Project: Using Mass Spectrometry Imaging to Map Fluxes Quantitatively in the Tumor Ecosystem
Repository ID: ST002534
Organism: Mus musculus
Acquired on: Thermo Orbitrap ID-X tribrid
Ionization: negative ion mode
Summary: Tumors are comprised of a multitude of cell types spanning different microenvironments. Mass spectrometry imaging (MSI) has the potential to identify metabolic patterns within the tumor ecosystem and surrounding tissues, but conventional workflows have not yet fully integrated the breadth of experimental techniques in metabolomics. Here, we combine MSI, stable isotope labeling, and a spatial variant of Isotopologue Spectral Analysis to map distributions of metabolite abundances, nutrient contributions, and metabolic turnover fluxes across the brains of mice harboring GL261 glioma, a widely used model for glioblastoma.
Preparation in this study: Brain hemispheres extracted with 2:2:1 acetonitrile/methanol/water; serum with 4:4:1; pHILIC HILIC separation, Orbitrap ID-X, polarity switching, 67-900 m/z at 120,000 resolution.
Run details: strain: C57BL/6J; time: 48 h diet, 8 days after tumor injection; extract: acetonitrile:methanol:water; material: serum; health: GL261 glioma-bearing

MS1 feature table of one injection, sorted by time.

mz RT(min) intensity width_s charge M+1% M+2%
337.321 10.41 7.1e3 16 - - -
350.910 10.41 7.0e3 45 - - -
230.916 10.41 3.5e3 34 - - -
326.869 10.41 2.7e3 13 - - -
337.820 10.45 2.9e4 13 - - -
174.953 10.45 2.3e4 51 - - -
343.315 10.45 6.7e3 16 - - -
342.318 10.48 1.2e5 13 1 6 -
174.961 10.48 3.0e4 18 - - -
341.319 10.48 2.0e4 13 2 68 -
342.817 10.48 8.9e3 18 - - -
430.299 10.48 7.0e3 20 2 29 -
342.820 10.48 6.7e3 22 - - -
326.848 10.48 6.1e3 18 - - -
338.818 10.48 5.6e3 13 - - -
338.319 10.48 5.4e3 16 - - -
94.991 10.48 2.7e3 27 - - -
116.073 10.56 6.7e3 29 - - -
173.424 10.56 3.0e3 47 - - -
357.025 10.60 8.1e3 13 - - -
350.912 10.60 4.9e3 16 - - -
68.996 10.60 4.0e3 20 - - -
91.024 10.63 4.9e3 22 - - -
658.976 10.63 3.3e3 20 - - -
235.925 10.63 2.9e3 140 - - -
118.942 10.63 2.9e3 13 - - -
590.822 10.63 2.9e3 22 - - -
135.972 10.67 1.3e5 18 - - -
156.943 10.67 1.5e4 45 - - -
95.980 10.67 5.4e3 47 - - -
746.814 10.71 7.9e3 138 - - -
330.912 10.71 6.0e3 218 - - -
294.890 10.71 4.6e3 153 - - -
255.241 10.71 4.2e3 73 - - -
95.953 10.71 3.2e3 56 - - -
98.956 10.71 2.9e3 34 - - -
550.872 10.71 2.7e3 164 - - -
95.952 10.75 6.2e3 92 - - -
125.900 10.75 5.5e3 18 - - -
80.965 10.78 4.0e3 40 - - -
472.858 10.78 3.3e3 107 - - -
548.856 10.78 2.9e3 34 - - -
174.962 10.86 3.0e4 40 - - -
92.036 10.86 5.8e3 9 - - -
96.962 10.86 4.4e3 9 - - -
594.796 10.86 4.1e3 138 - - -
342.319 10.89 1.2e4 22 - - -
332.341 10.89 2.8e3 45 - - -
105.937 10.93 1.2e4 27 - - -
175.933 10.93 6.7e3 20 - - -
350.935 10.93 5.6e3 27 - - -
112.988 10.93 3.8e3 16 - - -
677.850 10.93 2.9e3 34 - - -
87.009 10.97 3.4e3 25 - - -
174.954 11.01 2.4e4 11 - - -
318.858 11.01 1.0e4 13 - - -
372.892 11.01 8.1e3 22 1 19 -
350.912 11.01 6.1e3 16 - - -
158.925 11.01 3.8e3 20 - - -
175.934 11.01 2.9e3 20 - - -
272.936 11.01 2.8e3 60 - - -
235.172 11.01 2.8e3 158 - - -
556.853 11.04 3.0e3 58 - - -
174.953 11.08 2.2e4 54 - - -
571.832 11.08 3.7e3 31 - - -
79.958 11.08 2.9e3 36 - - -
350.909 11.12 5.9e3 29 - - -
636.850 11.12 5.6e3 34 - - -
107.935 11.12 3.9e3 40 - - -
559.858 11.12 3.4e3 36 - - -
809.258 11.16 6.1e3 18 2 72 -
814.777 11.16 5.2e3 13 2 92 -
68.996 11.16 4.7e3 46 - - -
236.931 11.16 3.0e3 85 - - -
813.772 11.16 3.0e3 13 2 92 -
396.861 11.16 2.9e3 40 - - -
539.169 11.16 2.7e3 13 - - -
145.100 11.19 4.2e3 13 - - -
610.930 11.23 6.5e3 29 - - -
87.009 11.23 4.3e3 20 - - -
235.923 11.23 4.2e3 267 - - -
95.981 11.23 3.0e3 142 - - -
511.957 11.27 4.9e3 20 - - -
622.903 11.27 4.0e3 29 - - -
621.920 11.27 3.4e3 26 - - -
90.028 11.30 4.6e4 265 - - -
611.912 11.30 8.4e3 22 - - -
599.939 11.30 5.4e3 29 - - -
523.929 11.30 5.3e3 24 - - -
522.947 11.30 4.7e3 24 - - -
710.886 11.30 4.6e3 29 - - -
694.974 11.30 4.4e3 20 - - -
534.921 11.30 4.2e3 24 - - -
75.009 11.30 4.0e3 60 - - -
696.937 11.30 3.4e3 24 - - -
343.032 11.30 3.1e3 18 - - -
76.970 11.34 5.6e4 265 - - -
123.902 11.34 4.2e4 31 - - -
91.031 11.34 3.5e4 144 1 5 -
216.927 11.34 1.8e4 47 - - -
819.097 11.34 4.0e3 13 - - -
596.983 11.34 3.2e3 11 - - -
669.054 11.34 3.1e3 11 - - -
716.955 11.34 2.9e3 22 - - -
672.992 11.38 4.1e4 20 1 11 4
343.045 11.38 3.2e4 15 1 6 -
93.009 11.38 7.7e3 76 - - -
365.026 11.38 7.4e3 20 - - -
665.115 11.38 5.4e3 13 - - -
88.040 11.38 4.7e3 46 - - -
696.951 11.38 4.4e3 20 - - -
388.877 11.38 4.3e3 247 - - -
85.029 11.38 4.2e3 62 - - -
746.045 11.38 3.6e3 11 - - -
841.079 11.38 3.6e3 15 - - -
843.043 11.38 3.6e3 11 - - -
497.027 11.38 3.5e3 13 - - -
185.090 11.38 3.3e3 13 - - -
771.965 11.38 2.9e3 20 - - -
757.035 11.38 2.7e3 13 - - -
194.908 11.38 2.7e3 66 - - -
585.009 11.41 4.9e3 18 - - -
596.000 11.41 4.4e3 18 - - -
695.957 11.41 3.5e3 18 - - -
607.974 11.41 2.9e3 11 - - -
156.949 11.45 2.5e4 20 - - -
128.036 11.45 3.9e3 51 - - -
683.982 11.45 3.9e3 20 - - -
96.978 11.45 3.0e3 31 - - -
135.046 11.45 2.8e3 24 - - -
130.060 11.45 2.8e3 151 - - -
73.030 11.45 2.8e3 20 - - -
80.965 11.49 5.8e3 78 - - -
212.979 11.49 3.3e3 98 - - -
173.424 11.49 3.2e3 76 - - -
252.936 11.52 8.9e3 271 - - -
698.911 11.52 4.9e3 15 - - -
848.956 11.52 4.0e3 24 - - -
138.937 11.52 3.1e3 29 - - -
161.045 11.52 3.0e3 176 - - -
350.935 11.56 4.8e3 40 - - -
166.054 11.60 8.9e3 317 - - -
461.867 11.60 4.9e3 18 - - -
174.947 11.63 3.1e3 35 - - -
726.796 11.67 9.1e3 78 - - -
702.851 11.67 8.1e3 120 - - -
94.993 11.67 2.9e3 55 - - -
327.346 11.67 2.7e3 127 - - -
174.961 11.71 2.8e4 57 - - -
255.242 11.71 5.3e3 38 - - -
96.970 11.71 2.9e3 18 - - -
281.934 11.71 2.7e3 20 - - -
129.057 11.75 5.2e3 80 - - -
624.933 11.75 3.8e3 20 2 67 -
174.961 11.78 3.0e4 62 - - -
156.950 11.78 2.5e4 58 - - -
89.026 11.78 8.4e3 18 - - -
547.015 11.78 7.1e3 20 1 46 -
91.024 11.78 6.1e3 15 - - -
625.914 11.78 4.0e3 15 2 51 -
178.059 11.78 3.0e3 18 - - -
548.979 11.78 3.0e3 15 - - -
636.906 11.78 3.0e3 15 - - -
744.961 11.78 2.7e3 20 - - -
90.010 11.78 2.7e3 46 - - -
131.083 11.82 1.1e5 13 1 2 -
174.108 11.82 6.6e4 15 1 5 7
525.033 11.82 2.5e4 18 1 44 9
700.998 11.82 1.6e4 18 1 37 11
722.980 11.82 8.9e3 22 1 43 -
371.051 11.82 7.0e3 22 1 38 -
196.867 11.82 3.6e3 171 - - -
635.923 11.82 2.7e3 18 - - -
252.934 11.85 1.4e4 269 - - -
175.111 11.85 5.9e3 18 - - -
93.010 11.85 3.9e3 9 - - -
350.935 11.85 3.9e3 20 - - -
174.950 11.85 3.3e3 29 - - -
613.941 11.85 3.3e3 22 - - -
177.117 11.85 2.9e3 13 - - -
196.942 11.85 2.9e3 31 - - -
93.019 11.85 2.8e3 22 - - -
326.868 11.85 2.7e3 20 - - -
294.181 11.85 2.7e3 31 - - -
156.078 11.85 2.7e3 11 - - -
130.088 11.89 1.6e4 11 - - -
95.981 11.89 3.4e3 11 - - -
284.270 11.93 9.4e3 18 - - -
350.934 11.96 5.0e3 45 - - -
236.920 11.96 3.4e3 160 - - -
538.859 11.96 3.1e3 47 - - -
94.982 12.00 7.1e3 38 - - -
274.882 12.04 1.9e4 51 - - -
461.870 12.08 4.4e3 22 - - -
92.022 12.08 3.4e3 33 - - -
156.955 12.08 3.1e3 29 - - -
567.885 12.11 3.8e3 69 - - -
194.929 12.11 3.0e3 36 - - -
568.842 12.11 2.8e3 69 - - -
272.925 12.15 8.9e4 29 - - -
107.935 12.15 6.0e3 11 - - -
194.927 12.15 5.4e3 27 - - -
648.823 12.15 4.6e3 47 - - -
725.816 12.15 3.3e3 16 - - -
743.852 12.15 2.8e3 27 - - -
176.917 12.19 3.5e4 49 - - -
174.962 12.19 2.7e4 65 - - -
156.950 12.19 2.1e4 40 - - -
94.993 12.19 5.5e3 36 - - -
255.242 12.19 5.3e3 89 - - -
279.235 12.22 4.7e3 13 - - -
625.859 12.22 4.2e3 116 - - -
88.041 12.22 3.7e3 71 - - -
91.031 12.26 2.9e4 29 - - -
124.040 12.26 4.2e3 107 - - -
742.868 12.26 3.3e3 53 - - -
116.072 12.30 1.4e4 185 - - -
115.040 12.30 6.1e3 65 - - -
350.935 12.30 4.6e3 47 - - -
96.962 12.30 4.2e3 45 - - -
637.832 12.30 4.0e3 98 - - -
68.996 12.30 3.7e3 38 - - -
143.071 12.30 3.2e3 118 - - -
91.024 12.34 6.6e3 56 - - -
75.009 12.34 2.9e3 20 - - -
175.962 12.37 5.2e3 85 - - -
586.824 12.37 3.5e3 92 - - -
227.204 12.41 1.1e4 54 - - -
89.026 12.41 8.4e3 29 - - -
350.909 12.41 4.7e3 69 - - -
115.041 12.45 3.6e3 78 - - -
173.424 12.45 3.2e3 51 - - -
770.759 12.45 2.7e3 98 - - -
157.124 12.49 4.7e4 304 - - -
91.031 12.49 3.1e4 22 - - -
608.885 12.49 8.0e3 83 - - -
156.942 12.49 7.8e3 18 - - -
372.892 12.49 7.4e3 45 1 31 -
654.885 12.49 5.9e3 78 - - -
655.869 12.49 4.8e3 76 - - -
765.834 12.49 4.0e3 25 - - -
666.860 12.52 7.9e3 80 - - -
94.993 12.52 6.8e3 18 - - -
584.939 12.52 6.7e3 80 - - -
255.241 12.52 4.4e3 60 - - -
326.868 12.52 2.9e3 42 - - -
125.900 12.56 1.7e4 54 - - -
760.904 12.56 1.3e4 76 - - -
317.863 12.56 1.2e4 20 - - -
564.842 12.56 4.7e3 92 - - -
643.895 12.56 4.2e3 74 - - -
538.863 12.56 3.3e3 47 - - -
135.046 12.56 3.1e3 29 - - -
212.835 12.56 2.9e3 129 - - -
196.944 12.56 2.7e3 51 - - -
127.897 12.60 3.3e3 96 - - -
556.852 12.60 2.8e3 69 - - -
93.010 12.63 6.1e3 25 - - -
80.965 12.63 6.1e3 40 - - -
594.795 12.63 4.7e3 71 - - -
95.981 12.63 2.7e3 45 - - -
118.993 12.67 6.5e3 40 - - -
230.914 12.67 5.1e3 120 - - -
782.885 12.67 3.6e3 71 - - -
274.916 12.67 3.1e3 98 - - -
269.251 12.67 3.0e3 111 - - -
176.919 12.71 7.4e3 36 - - -
312.904 12.71 4.1e3 25 - - -
549.851 12.75 1.1e4 100 - - -
537.877 12.75 5.7e3 49 - - -
255.226 12.75 4.6e3 56 - - -
637.837 12.78 5.0e3 25 - - -
659.816 12.78 4.3e3 92 - - -
124.041 12.78 3.6e3 33 - - -
203.834 12.78 3.2e3 31 - - -
117.020 12.78 3.0e3 18 - - -
194.870 12.82 3.3e3 63 - - -
256.908 12.82 3.0e3 114 - - -
326.848 12.82 2.7e3 38 - - -
135.045 12.86 7.6e3 134 - - -
677.851 12.86 3.0e3 80 - - -
138.937 12.86 2.9e3 74 - - -
74.991 12.86 2.7e3 25 - - -
174.953 12.89 1.8e4 45 - - -
472.859 12.89 4.8e3 13 - - -
754.842 12.89 4.6e3 63 - - -
461.871 12.89 4.2e3 36 - - -
156.950 12.93 2.0e4 11 - - -
156.954 12.93 5.6e3 25 - - -
174.968 12.93 3.5e3 71 - - -
92.022 12.97 5.2e3 63 - - -
806.844 12.97 2.8e3 51 - - -
724.832 13.01 1.7e4 98 - - -
394.873 13.01 5.1e3 165 - - -
388.868 13.01 4.5e3 120 - - -
784.861 13.01 4.2e3 60 - - -
350.910 13.01 4.1e3 74 - - -
78.957 13.01 2.7e3 13 - - -
94.993 13.04 1.3e4 33 - - -
96.970 13.04 7.2e3 107 - - -
274.884 13.04 5.8e3 20 - - -
121.030 13.04 3.5e3 78 - - -
90.971 13.04 3.4e3 47 - - -
121.041 13.04 3.2e3 96 - - -
257.242 13.04 2.8e3 136 - - -
103.040 13.08 4.4e4 180 - - -
130.088 13.08 2.5e4 107 - - -
87.009 13.08 7.6e3 49 - - -
101.025 13.08 5.6e3 38 - - -
374.867 13.08 5.0e3 16 - - -
405.843 13.08 3.2e3 67 - - -
318.980 13.08 2.7e3 221 - - -
156.949 13.12 2.1e4 25 - - -
171.103 13.12 1.4e4 230 - - -
107.934 13.12 1.1e4 156 - - -
80.965 13.12 3.1e3 16 - - -
100.986 13.12 2.9e3 29 - - -
326.868 13.12 2.7e3 18 - - -
162.983 13.16 1.4e5 36 - - -
93.002 13.16 1.2e5 76 - - -
94.993 13.19 1.5e4 11 - - -
94.982 13.19 6.4e3 60 - - -
636.850 13.19 4.8e3 38 - - -
93.010 13.19 3.6e3 29 - - -
298.943 13.19 3.2e3 187 - - -
234.936 13.23 4.7e4 76 - - -
174.962 13.23 2.3e4 45 - - -
560.842 13.23 8.2e3 96 - - -
317.863 13.23 7.2e3 34 - - -
91.024 13.23 3.2e3 63 - - -
80.965 13.27 7.0e3 34 - - -
351.927 13.27 4.7e3 34 - - -
93.019 13.27 3.8e3 109 - - -
472.863 13.27 3.0e3 22 - - -
93.002 13.30 1.2e5 11 - - -
78.960 13.30 1.4e4 20 - - -
91.024 13.30 6.7e3 56 - - -
212.912 13.30 6.4e3 125 - - -
92.036 13.30 5.7e3 34 - - -
96.962 13.30 3.4e3 45 - - -
726.810 13.30 3.3e3 65 - - -
538.864 13.30 3.3e3 27 - - -
196.869 13.30 2.7e3 94 - - -
105.936 13.34 4.7e4 67 - - -
156.950 13.34 1.8e4 34 - - -
116.072 13.34 1.2e4 20 - - -
550.845 13.34 8.4e3 45 - - -
94.982 13.34 6.6e3 36 - - -
255.242 13.34 4.6e3 42 - - -
194.868 13.34 4.6e3 38 - - -
112.988 13.34 4.4e3 34 - - -
350.935 13.34 3.7e3 29 - - -
75.009 13.34 3.4e3 27 - - -
158.127 13.34 3.0e3 192 - - -
570.835 13.34 2.9e3 38 - - -
736.806 13.34 2.8e3 25 - - -
93.003 13.34 2.7e3 31 - - -
68.996 13.38 6.7e3 74 - - -
91.040 13.38 6.6e3 154 - - -
410.860 13.38 3.6e3 96 - - -
374.880 13.42 4.0e4 100 - - -
89.026 13.42 7.5e3 49 - - -
559.858 13.42 5.2e3 34 - - -
194.927 13.42 4.6e3 22 - - -
327.843 13.42 4.3e3 65 - - -
748.791 13.42 4.0e3 54 - - -
202.079 13.42 2.7e3 196 - - -
372.904 13.45 1.3e5 269 - - -
216.926 13.45 1.2e5 69 - - -
91.031 13.45 2.9e4 34 - - -
396.861 13.45 1.1e4 58 - - -
572.826 13.45 8.1e3 27 - - -
647.840 13.45 5.6e3 16 - - -
74.991 13.45 4.1e3 27 - - -
85.030 13.45 2.8e3 38 - - -
570.849 13.49 3.6e4 45 - - -
83.025 13.49 1.5e4 154 - - -
746.814 13.49 1.1e4 100 - - -
436.841 13.49 6.0e3 27 - - -
121.029 13.49 5.7e3 158 - - -
224.985 13.49 4.4e3 282 - - -
594.808 13.49 4.1e3 11 - - -
582.825 13.49 3.6e3 18 - - -
214.833 13.49 3.0e3 171 - - -
483.849 13.49 2.9e3 38 - - -
394.885 13.53 7.8e4 9 - - -
592.831 13.53 2.4e4 11 - - -
94.993 13.53 2.1e4 20 - - -
614.813 13.53 1.6e4 9 - - -
768.795 13.53 1.1e4 9 - - -
118.993 13.53 9.8e3 63 - - -
418.843 13.53 8.5e3 16 - - -
790.778 13.53 7.5e3 7 - - -
494.845 13.53 6.7e3 7 - - -
87.009 13.53 4.6e3 16 - - -
395.873 13.53 4.5e3 9 - - -
417.856 13.53 4.2e3 22 - - -
89.026 13.53 4.0e3 31 - - -
134.047 13.53 3.1e3 20 - - -
416.867 13.57 5.1e4 9 - - -
